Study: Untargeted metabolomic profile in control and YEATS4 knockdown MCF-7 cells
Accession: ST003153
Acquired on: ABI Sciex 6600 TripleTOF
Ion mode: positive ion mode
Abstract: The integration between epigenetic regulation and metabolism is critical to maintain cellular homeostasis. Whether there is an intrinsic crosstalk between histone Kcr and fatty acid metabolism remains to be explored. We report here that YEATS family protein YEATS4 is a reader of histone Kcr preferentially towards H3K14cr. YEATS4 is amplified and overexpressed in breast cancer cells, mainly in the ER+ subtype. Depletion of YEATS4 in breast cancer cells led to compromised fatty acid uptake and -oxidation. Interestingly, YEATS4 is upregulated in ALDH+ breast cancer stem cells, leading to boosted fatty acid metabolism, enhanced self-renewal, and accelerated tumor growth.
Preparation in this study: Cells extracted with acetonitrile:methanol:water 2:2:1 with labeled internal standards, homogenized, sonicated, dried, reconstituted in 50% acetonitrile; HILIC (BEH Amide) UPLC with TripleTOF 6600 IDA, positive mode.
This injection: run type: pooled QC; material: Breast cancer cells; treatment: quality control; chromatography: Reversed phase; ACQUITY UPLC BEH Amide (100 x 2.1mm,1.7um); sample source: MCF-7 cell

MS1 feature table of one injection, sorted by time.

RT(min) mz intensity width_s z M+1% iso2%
2.98 854.609 3.5e3 3 1 42 -
2.98 245.104 2.3e3 6 1 17 -
2.99 109.061 9.1e3 2 - - -
2.99 563.525 3.5e3 5 1 38 19
2.99 501.074 2.5e3 14 - - -
2.99 487.125 2.3e3 3 - - -
2.99 561.510 1.9e3 3 1 44 -
3.00 124.090 6.0e3 20 - - -
3.00 826.579 4.0e3 4 1 49 21
3.00 466.311 2.6e3 3 - - -
3.00 809.551 2.5e3 4 - - -
3.00 824.564 2.1e3 3 1 43 -
3.00 444.072 1.5e3 16 - - -
3.01 121.043 4.8e3 3 - - -
3.01 436.299 3.4e3 3 - - -
3.01 74.933 3.2e3 10 - - -
3.01 476.294 3.0e3 3 - - -
3.01 493.396 2.7e3 3 - - -
3.01 472.114 2.1e3 17 - - -
3.01 128.074 2.0e3 5 - - -
3.01 176.043 1.7e3 3 - - -
3.02 247.154 7.6e3 4 1 18 -
3.02 188.077 3.1e3 4 - - -
3.02 224.074 3.0e3 20 - - -
3.02 388.322 2.3e3 10 - - -
3.02 509.391 1.6e3 4 1 30 -
3.04 734.529 6.5e3 14 1 42 12
3.04 266.099 6.5e3 6 1 13 -
3.04 521.477 6.2e3 4 1 35 -
3.04 152.061 4.2e3 4 - - -
3.04 112.053 3.8e3 4 - - -
3.04 944.581 2.5e3 4 1 55 24
3.05 762.559 5.8e3 16 1 40 -
3.05 298.126 4.2e3 4 1 14 -
3.05 167.087 4.0e3 38 - - -
3.05 130.069 3.8e3 7 - - -
3.05 218.100 3.7e3 13 1 14 -
3.05 210.140 2.9e3 13 - - -
3.05 166.078 2.5e3 4 - - -
3.05 174.107 2.3e3 3 - - -
